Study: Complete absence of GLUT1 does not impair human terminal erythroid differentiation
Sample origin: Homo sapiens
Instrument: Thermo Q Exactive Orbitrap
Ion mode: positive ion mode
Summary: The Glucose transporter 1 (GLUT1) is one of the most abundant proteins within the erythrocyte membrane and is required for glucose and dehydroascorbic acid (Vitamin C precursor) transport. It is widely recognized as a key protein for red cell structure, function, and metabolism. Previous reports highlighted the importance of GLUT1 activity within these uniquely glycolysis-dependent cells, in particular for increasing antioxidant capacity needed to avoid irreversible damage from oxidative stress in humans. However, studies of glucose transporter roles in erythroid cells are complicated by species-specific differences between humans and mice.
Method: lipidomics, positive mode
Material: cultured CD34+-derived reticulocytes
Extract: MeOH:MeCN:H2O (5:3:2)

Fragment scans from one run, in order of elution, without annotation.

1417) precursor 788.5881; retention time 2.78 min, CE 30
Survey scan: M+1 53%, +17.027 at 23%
m/z            интенсивность
-----------------------------
86.0971        46
184.0732       999
603.5347       73

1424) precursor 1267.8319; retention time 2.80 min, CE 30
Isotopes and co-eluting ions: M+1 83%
m/z            интенсивность
-----------------------------
92.1016        999
110.8461       173
118.8903       180
161.9737       157
312.8999       180
337.2014       198
444.3707       190
1079.2430      214

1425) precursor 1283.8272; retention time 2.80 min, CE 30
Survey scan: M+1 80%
m/z            интенсивность
-----------------------------
92.1024        999
105.1313       221
260.0240       260
529.1202       224

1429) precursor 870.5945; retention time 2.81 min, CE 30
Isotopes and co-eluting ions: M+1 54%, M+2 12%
m/z            интенсивность
-----------------------------
92.1032        225
140.8295       210
184.0728       999
202.9881       250
428.4993       298
435.4193       316
528.3802       256
838.8534       297

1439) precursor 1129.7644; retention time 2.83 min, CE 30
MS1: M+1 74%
m/z            интенсивность
-----------------------------
85.7920        468
92.1002        878
92.1061        999
97.1850        438

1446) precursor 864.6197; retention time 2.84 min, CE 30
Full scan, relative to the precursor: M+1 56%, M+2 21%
m/z            интенсивность
-----------------------------
86.0970        49
184.0731       999
679.5658       40

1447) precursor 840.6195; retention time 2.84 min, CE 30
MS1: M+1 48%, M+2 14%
m/z            интенсивность
-----------------------------
86.0970        48
184.0731       999

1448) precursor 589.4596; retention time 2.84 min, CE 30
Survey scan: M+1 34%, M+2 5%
m/z            интенсивность
-----------------------------
59.0612        999
92.1029        367
103.0909       101
174.0505       95
185.9735       102

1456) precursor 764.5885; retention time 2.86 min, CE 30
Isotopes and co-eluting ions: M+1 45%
m/z            интенсивность
-----------------------------
86.0971        50
184.0731       999
623.5034       53

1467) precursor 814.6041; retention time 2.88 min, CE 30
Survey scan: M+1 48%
m/z            интенсивность
-----------------------------
86.0970        57
184.0731       999
629.5498       99

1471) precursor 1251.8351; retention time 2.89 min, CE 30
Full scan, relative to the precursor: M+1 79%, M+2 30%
m/z            интенсивность
-----------------------------
92.1024        999
139.1007       692
204.0805       690
397.1722       789
440.6698       715
1115.1625      820

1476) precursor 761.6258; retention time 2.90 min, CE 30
m/z            интенсивность
-----------------------------
86.0970        112
92.1019        60
184.0731       999
185.0766       302
186.0774       195

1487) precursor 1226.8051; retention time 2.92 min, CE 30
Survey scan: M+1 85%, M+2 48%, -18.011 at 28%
m/z            интенсивность
-----------------------------
87.0514        367
89.0886        316
92.1005        999
92.1068        744
126.8757       308
209.1179       463
237.1126       606
350.7644       436
549.1677       455
615.2086       373
1158.7493      382

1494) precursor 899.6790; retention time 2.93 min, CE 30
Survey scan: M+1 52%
m/z            интенсивность
-----------------------------
62.9659        95
92.1027        684
118.0323       120
184.0734       999
564.5428       152
869.6962       152

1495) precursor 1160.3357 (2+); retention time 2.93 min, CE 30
m/z            интенсивность
-----------------------------
183.2105       234
184.0728       999
198.2945       271
386.8275       412
501.0152       396
1117.9285      399
1279.2656      421

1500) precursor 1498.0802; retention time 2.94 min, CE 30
m/z            интенсивность
-----------------------------
125.0001       47
184.0732       999
758.5657       54

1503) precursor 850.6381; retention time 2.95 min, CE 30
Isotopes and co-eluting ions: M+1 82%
m/z            интенсивность
-----------------------------
92.1012        152
92.1060        68
139.8218       72
184.0730       999
209.0667       65
283.1248       69

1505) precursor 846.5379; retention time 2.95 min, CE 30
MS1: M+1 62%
m/z            интенсивность
-----------------------------
86.0971        283
92.1001        999
92.1066        773
103.0615       233
124.0621       242
162.9561       376
184.0731       755
261.1230       295
311.7667       268
371.1096       286
547.3201       296

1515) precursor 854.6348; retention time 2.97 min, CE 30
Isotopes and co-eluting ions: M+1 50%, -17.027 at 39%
m/z            интенсивность
-----------------------------
86.0969        44
184.0732       999

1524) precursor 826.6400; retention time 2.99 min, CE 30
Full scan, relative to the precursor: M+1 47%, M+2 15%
m/z            интенсивность
-----------------------------
86.0970        53
184.0732       999

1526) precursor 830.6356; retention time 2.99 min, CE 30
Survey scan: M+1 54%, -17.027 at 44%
m/z            интенсивность
-----------------------------
86.0970        110
92.1036        145
146.9816       73
184.0732       999
580.5359       47
647.4960       40

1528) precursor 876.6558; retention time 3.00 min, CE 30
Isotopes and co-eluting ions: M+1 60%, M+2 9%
m/z            интенсивность
-----------------------------
72.0918        43
73.0363        45
86.0970        89
184.0732       999
207.9393       46
284.2760       54
289.3116       50
315.9414       50
510.2696       46
588.6599       58
599.6992       57

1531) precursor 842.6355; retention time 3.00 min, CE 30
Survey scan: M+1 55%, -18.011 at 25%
m/z            интенсивность
-----------------------------
86.0971        88
92.1003        44
184.0731       999

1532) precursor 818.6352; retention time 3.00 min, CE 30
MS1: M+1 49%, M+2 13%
m/z            интенсивность
-----------------------------
86.0970        52
184.0731       999

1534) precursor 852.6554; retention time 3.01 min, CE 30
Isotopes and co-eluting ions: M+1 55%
m/z            интенсивность
-----------------------------
86.0970        46
184.0731       999

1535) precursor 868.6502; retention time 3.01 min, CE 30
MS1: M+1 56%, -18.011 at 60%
m/z            интенсивность
-----------------------------
86.0971        42
92.1055        78
184.0732       999

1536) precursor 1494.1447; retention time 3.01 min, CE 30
m/z            интенсивность
-----------------------------
152.0320       72
184.0732       999
451.1097       64
456.8704       60
752.7325       85
1324.0505      74

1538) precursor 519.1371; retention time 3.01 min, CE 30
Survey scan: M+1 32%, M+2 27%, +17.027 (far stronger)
m/z            интенсивность
-----------------------------
73.0475        141
91.0580        255
92.1050        160
167.0551       379
170.8575       99
172.9603       105
281.0497       135
299.0614       999
344.9761       343

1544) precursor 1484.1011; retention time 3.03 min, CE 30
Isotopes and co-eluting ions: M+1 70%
m/z            интенсивность
-----------------------------
108.9978       64
129.1701       62
184.0732       999
495.8031       67
952.4206       84
1475.4429      71

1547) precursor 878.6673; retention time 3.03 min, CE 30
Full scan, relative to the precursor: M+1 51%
m/z            интенсивность
-----------------------------
86.0969        59
92.1010        62
184.0731       999

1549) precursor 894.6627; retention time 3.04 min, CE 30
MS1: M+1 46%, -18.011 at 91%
m/z            интенсивность
-----------------------------
86.0970        124
92.1019        137
184.0732       999
239.0130       43
343.0847       45
357.0056       42
457.4638       40
542.5781       46
640.0494       46

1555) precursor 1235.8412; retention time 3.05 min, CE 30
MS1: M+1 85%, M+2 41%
m/z            интенсивность
-----------------------------
92.1020        999
129.0347       262
214.0246       269
321.2967       264
339.3663       269
504.7508       295
858.4184       305

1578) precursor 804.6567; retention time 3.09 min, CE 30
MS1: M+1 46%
m/z            интенсивность
-----------------------------
86.0970        41
184.0732       999

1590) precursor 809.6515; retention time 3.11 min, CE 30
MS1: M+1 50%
m/z            интенсивность
-----------------------------
86.0969        79
184.0732       999

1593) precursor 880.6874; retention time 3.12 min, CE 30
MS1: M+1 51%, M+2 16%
m/z            интенсивность
-----------------------------
86.0969        54
184.0732       999

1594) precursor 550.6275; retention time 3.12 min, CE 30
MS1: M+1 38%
m/z            интенсивность
-----------------------------
51.1595        28
61.1811        46
101.6169       40
104.6496       35
108.6858       36
150.9695       37
336.4202       50
550.6279       999

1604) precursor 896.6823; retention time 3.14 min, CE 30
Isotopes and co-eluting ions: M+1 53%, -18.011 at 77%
m/z            интенсивность
-----------------------------
89.0623        142
184.0731       999
401.9203       177
447.1446       174
542.1069       176
548.5102       160

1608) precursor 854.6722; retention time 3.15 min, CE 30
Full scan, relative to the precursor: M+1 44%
m/z            интенсивность
-----------------------------
59.9992        55
72.9190        64
92.0999        116
92.1057        130
144.9569       60
184.0736       999
223.9258       57
308.8133       71
539.1664       76
664.3372       65

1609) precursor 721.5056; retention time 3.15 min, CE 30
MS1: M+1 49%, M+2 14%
m/z            интенсивность
-----------------------------
59.0613        999

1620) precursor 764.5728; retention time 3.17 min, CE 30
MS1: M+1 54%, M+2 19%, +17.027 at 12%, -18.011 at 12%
m/z            интенсивность
-----------------------------
60.0816        43
102.1281       999

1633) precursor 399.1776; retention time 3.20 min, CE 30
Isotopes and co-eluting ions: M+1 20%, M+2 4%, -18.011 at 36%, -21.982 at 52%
m/z            интенсивность
-----------------------------
59.0613        232
65.9036        104
92.1017        224
271.0740       128
302.8089       124
356.0131       133
397.1363       125
399.1765       999

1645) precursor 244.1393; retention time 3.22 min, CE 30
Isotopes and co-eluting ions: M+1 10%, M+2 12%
m/z            интенсивность
-----------------------------
92.1019        136
101.0088       244
101.9502       170
119.0191       999
119.9606       67
124.0240       57
137.0297       255
142.0349       560
160.0453       156
160.9864       59
161.0657       842
179.0763       379
179.9578       69
184.0826       87

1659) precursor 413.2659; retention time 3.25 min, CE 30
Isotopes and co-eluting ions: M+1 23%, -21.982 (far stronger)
m/z            интенсивность
-----------------------------
59.0612        999
68.9021        596
109.1016       680
191.1061       815
413.2636       947

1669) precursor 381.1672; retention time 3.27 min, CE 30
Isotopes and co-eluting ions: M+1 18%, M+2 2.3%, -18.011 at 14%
m/z            интенсивность
-----------------------------
50.2244        164
65.4281        197
92.1033        484
92.2412        202
97.3633        201
118.7184       199
127.5381       192
139.6549       201
186.1022       203
381.1642       999

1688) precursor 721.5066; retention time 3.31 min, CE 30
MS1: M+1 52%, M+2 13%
m/z            интенсивность
-----------------------------
59.0612        999
92.0991        93
92.1046        270
138.0470       75
198.1333       86
234.9400       92

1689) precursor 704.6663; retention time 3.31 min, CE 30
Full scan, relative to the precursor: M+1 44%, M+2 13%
m/z            интенсивность
-----------------------------
58.0667        96
59.0612        999
73.9665        113
184.0728       598
222.2412       110
350.8508       109
368.6902       131
439.8675       130
446.9754       118
535.3393       123

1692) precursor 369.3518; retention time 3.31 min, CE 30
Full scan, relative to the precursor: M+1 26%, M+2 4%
m/z            интенсивность
-----------------------------
88.0540        446
92.1015        906
92.1065        737
109.1014       999
369.3471       625

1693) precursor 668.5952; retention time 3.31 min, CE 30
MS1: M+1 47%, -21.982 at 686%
m/z            интенсивность
-----------------------------
211.7551       339
237.7349       324
277.9958       313
668.5917       999

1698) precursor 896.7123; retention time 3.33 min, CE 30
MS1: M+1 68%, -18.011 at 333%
m/z            интенсивность
-----------------------------
92.1032        999
107.1020       181
108.8987       195
114.9175       195
149.9151       190
186.1864       202
197.0812       319
452.9990       248
467.4164       205
476.7813       224
531.2748       225
635.7272       233
827.7496       233

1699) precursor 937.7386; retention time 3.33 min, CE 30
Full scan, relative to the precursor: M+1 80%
m/z            интенсивность
-----------------------------
75.0753        251
92.1044        999
173.9919       363
179.9348       281
215.1507       293
500.3741       305
588.7664       336
638.0535       291
656.4174       290

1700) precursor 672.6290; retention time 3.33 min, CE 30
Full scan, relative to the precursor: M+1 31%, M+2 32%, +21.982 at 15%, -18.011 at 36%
m/z            интенсивность
-----------------------------
92.1045        999
114.0160       394
180.0509       447
220.2593       458
250.9051       389
262.2531       785
264.2692       653
287.0968       454
308.8588       450
416.9512       458
454.7944       462
483.5669       443
498.3248       539

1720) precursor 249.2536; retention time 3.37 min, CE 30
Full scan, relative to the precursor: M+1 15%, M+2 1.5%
m/z            интенсивность
-----------------------------
118.1228       390
132.1383       999

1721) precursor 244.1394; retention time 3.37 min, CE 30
m/z            интенсивность
-----------------------------
92.1004        110
92.1063        79
101.0087       290
101.9505       221
119.0191       999
124.0246       66
137.0296       217
142.0347       632
160.0452       165
160.9868       94
161.0429       68
161.0658       879
179.0764       526
184.0822       67

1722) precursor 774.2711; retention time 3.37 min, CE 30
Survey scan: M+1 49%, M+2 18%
m/z            интенсивность
-----------------------------
91.0579        317
92.1042        999
184.0739       463
206.1560       303
228.9577       288
239.0945       501

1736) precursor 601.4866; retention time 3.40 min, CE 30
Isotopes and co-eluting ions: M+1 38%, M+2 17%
m/z            интенсивность
-----------------------------
54.9608        589
92.1013        719
136.8672       720
156.9631       639
229.0003       858
344.1882       778
384.2511       999
444.2748       835
532.0492       776

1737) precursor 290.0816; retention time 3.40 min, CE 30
m/z            интенсивность
-----------------------------
51.0085        41
52.0653        43
71.0402        60
79.8822        47
127.0755       57
169.0855       130
187.9771       271
205.9875       999
246.0196       152
287.9967       60

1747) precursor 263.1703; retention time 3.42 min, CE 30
m/z            интенсивность
-----------------------------
92.1019        184
101.0088       215
101.9503       280
108.9485       61
119.0191       814
119.9605       103
132.1382       964
137.0295       188
143.0555       63
146.1537       78
160.9869       94
161.0405       147
161.0656       999
179.0759       488

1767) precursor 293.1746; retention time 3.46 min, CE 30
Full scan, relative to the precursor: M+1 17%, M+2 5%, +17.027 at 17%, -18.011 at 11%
m/z            интенсивность
-----------------------------
69.9793        268
72.9277        249
92.1032        616
101.0602       395
136.0795       225
170.1522       244
175.1372       285
211.0213       265
237.1117       349
293.1732       999

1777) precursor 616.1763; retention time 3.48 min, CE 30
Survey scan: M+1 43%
m/z            интенсивность
-----------------------------
92.1030        999
149.1767       517
295.7521       672
410.0846       545
616.1691       666

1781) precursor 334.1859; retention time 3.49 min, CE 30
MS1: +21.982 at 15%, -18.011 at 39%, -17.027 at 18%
m/z            интенсивность
-----------------------------
55.4976        673
75.0274        657
86.7120        782
107.1692       753
111.5918       695
151.2382       807
178.2754       999
193.6043       809

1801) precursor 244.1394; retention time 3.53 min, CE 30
m/z            интенсивность
-----------------------------
69.8789        86
92.1006        179
92.1057        186
101.0090       302
101.9502       155
115.9541       130
119.0191       999
120.9655       90
137.0291       226
142.0349       458
160.0461       154
161.0657       761
179.0754       448
188.9737       85

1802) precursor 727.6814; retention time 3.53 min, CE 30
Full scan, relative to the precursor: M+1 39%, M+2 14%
m/z            интенсивность
-----------------------------
92.1000        610
92.1060        681
171.0140       999
403.0426       331
452.7467       311
605.2295       305

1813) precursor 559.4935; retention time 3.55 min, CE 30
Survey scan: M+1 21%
m/z            интенсивность
-----------------------------
59.0612        574
112.8441       368
171.0135       999
475.3979       958

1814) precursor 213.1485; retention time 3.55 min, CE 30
m/z            интенсивность
-----------------------------
88.1127        999
158.9360       584
202.1855       683

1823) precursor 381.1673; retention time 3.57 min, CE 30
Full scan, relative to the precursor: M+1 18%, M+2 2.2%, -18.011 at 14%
m/z            интенсивность
-----------------------------
54.0075        149
89.0880        186
92.1049        205
186.2225       178
193.9937       204
300.8124       197
381.1652       999

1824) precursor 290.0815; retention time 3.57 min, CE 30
m/z            интенсивность
-----------------------------
101.0598       42
169.0858       102
187.9767       252
205.9873       999
246.0183       119
248.0340       72

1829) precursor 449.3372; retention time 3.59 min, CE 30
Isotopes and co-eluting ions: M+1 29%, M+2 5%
m/z            интенсивность
-----------------------------
59.0612        999
209.1170       72
214.1077       45
222.8653       42

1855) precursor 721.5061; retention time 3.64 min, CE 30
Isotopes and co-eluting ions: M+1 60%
m/z            интенсивность
-----------------------------
59.0611        999
92.1052        362
326.7891       210
371.7604       232

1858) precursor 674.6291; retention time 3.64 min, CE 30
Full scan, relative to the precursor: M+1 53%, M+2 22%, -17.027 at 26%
m/z            интенсивность
-----------------------------
59.9386        589
81.0105        481
106.8911       499
371.1377       596
405.3224       998
641.0790       701
657.5990       999

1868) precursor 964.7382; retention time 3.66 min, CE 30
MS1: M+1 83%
m/z            интенсивность
-----------------------------
92.0998        681
92.1054        999
173.1329       472
177.1633       667
189.1312       339
259.2425       490
278.0869       414
494.3963       350
724.7796       363

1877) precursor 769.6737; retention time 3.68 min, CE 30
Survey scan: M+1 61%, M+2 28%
m/z            интенсивность
-----------------------------
81.0754        268
92.0997        546
92.1051        999
96.9802        266
107.1289       347
125.9926       270
146.1343       344
184.0732       887
214.9865       313
278.3258       278
284.2625       333
347.8720       306
678.9060       379

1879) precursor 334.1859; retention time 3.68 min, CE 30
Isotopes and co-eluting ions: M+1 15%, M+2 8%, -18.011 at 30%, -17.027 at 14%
m/z            интенсивность
-----------------------------
92.1048        999
97.0654        433
160.8927       351
201.9053       351
264.8615       348
272.9275       344
299.8324       446

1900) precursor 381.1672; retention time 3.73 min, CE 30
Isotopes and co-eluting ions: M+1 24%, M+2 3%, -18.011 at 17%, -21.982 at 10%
m/z            интенсивность
-----------------------------
54.0809        175
89.0601        199
92.1045        885
94.9929        232
149.9186       222
381.1654       999

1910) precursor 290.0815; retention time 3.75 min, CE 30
m/z            интенсивность
-----------------------------
92.1032        126
145.9664       43
169.0857       95
169.9664       48
187.9770       258
205.9875       999
227.1278       42
246.0190       117
248.0363       62

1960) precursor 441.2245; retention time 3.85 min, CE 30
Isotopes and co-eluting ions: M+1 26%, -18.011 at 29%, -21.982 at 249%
m/z            интенсивность
-----------------------------
51.9906        196
57.9025        234
92.1046        556
180.8993       229
193.1640       239
209.8897       239
295.2207       253
315.1282       245
441.2230       999

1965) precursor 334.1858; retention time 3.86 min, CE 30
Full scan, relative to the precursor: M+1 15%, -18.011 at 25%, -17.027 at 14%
m/z            интенсивность
-----------------------------
92.0994        399
92.1047        999
121.5356       358
137.8716       314
187.5893       321

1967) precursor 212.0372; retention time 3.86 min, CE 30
m/z            интенсивность
-----------------------------
53.3230        679
53.3895        698
72.3435        658
90.7178        658
134.2462       709
146.9746       999
154.2601       764
169.4866       698
170.1182       708

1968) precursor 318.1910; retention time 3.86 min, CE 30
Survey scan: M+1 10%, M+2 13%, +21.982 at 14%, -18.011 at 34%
m/z            интенсивность
-----------------------------
97.0651        713
101.9109       672
107.0263       638
242.0266       690
258.2686       999

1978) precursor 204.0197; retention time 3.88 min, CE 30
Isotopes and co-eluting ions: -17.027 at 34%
m/z            интенсивность
-----------------------------
50.2202        467
62.1917        450
79.8098        464
90.7144        458
92.1052        519
126.4079       474
145.6581       443
187.9768       999

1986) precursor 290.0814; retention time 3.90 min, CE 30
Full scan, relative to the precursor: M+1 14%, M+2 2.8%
m/z            интенсивность
-----------------------------
145.9663       41
163.9766       42
169.0859       63
169.9661       49
187.9769       226
205.9875       999
246.0188       152
248.0346       81

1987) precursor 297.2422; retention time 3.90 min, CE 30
m/z            интенсивность
-----------------------------
54.0095        104
70.9872        93
91.0550        138
147.0806       124
199.0682       105
225.1271       999

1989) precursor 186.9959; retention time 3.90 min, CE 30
m/z            интенсивность
-----------------------------
52.0707        137
52.9778        142
82.0881        146
104.9924       999
104.9985       172
109.0652       208
127.9563       196
145.9664       365
149.0760       200
163.9767       579

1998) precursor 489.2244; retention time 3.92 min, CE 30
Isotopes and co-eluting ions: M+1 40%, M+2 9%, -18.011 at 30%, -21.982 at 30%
m/z            интенсивность
-----------------------------
51.8969        290
59.0612        862
63.0103        338
92.1051        999
129.1070       345
297.1535       353
489.2190       558

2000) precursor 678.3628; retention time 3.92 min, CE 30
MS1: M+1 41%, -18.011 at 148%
m/z            интенсивность
-----------------------------
92.1021        886
114.8879       642
117.0339       526
120.1571       556
123.0826       576
135.0802       999
137.8912       629
251.0131       772
254.9641       538
387.4631       587

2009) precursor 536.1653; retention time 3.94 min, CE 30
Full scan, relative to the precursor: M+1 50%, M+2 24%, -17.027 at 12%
m/z            интенсивность
-----------------------------
50.7552        481
58.8626        450
59.8003        505
67.7655        570
92.1032        639
105.5391       583
125.5661       624
172.3262       558
267.2154       537
299.0621       999

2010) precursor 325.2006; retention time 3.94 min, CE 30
m/z            интенсивность
-----------------------------
79.6937        90
84.6244        91
92.1052        87
97.3871        81
214.2856       86
270.0215       82
284.2943       999

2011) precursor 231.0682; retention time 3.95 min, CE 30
m/z            интенсивность
-----------------------------
51.7631        498
64.1617        537
68.9113        581
167.5617       735
171.0648       606
200.5496       640
206.9881       999

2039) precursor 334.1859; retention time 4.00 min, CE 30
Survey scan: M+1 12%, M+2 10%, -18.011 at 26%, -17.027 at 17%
m/z            интенсивность
-----------------------------
60.0015        370
62.0158        345
70.9149        403
71.9085        352
74.1017        400
92.1013        999
92.1063        482
97.0654        555
103.8663       468
173.1617       377
316.3306       394

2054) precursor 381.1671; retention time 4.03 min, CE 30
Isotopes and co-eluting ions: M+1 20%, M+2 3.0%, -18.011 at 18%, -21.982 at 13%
m/z            интенсивность
-----------------------------
78.9609        411
82.0817        331
92.1028        390
261.7584       395
381.1660       999

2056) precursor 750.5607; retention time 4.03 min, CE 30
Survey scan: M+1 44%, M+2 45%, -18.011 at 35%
m/z            интенсивность
-----------------------------
70.0600        222
85.0008        233
88.1126        999
94.0224        216
362.7896       251
640.1974       293

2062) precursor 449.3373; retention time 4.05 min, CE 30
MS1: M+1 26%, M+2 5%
m/z            интенсивность
-----------------------------
59.0613        999
92.1050        81
135.0811       79
192.0110       60
209.1165       110
301.2660       61
318.2894       67
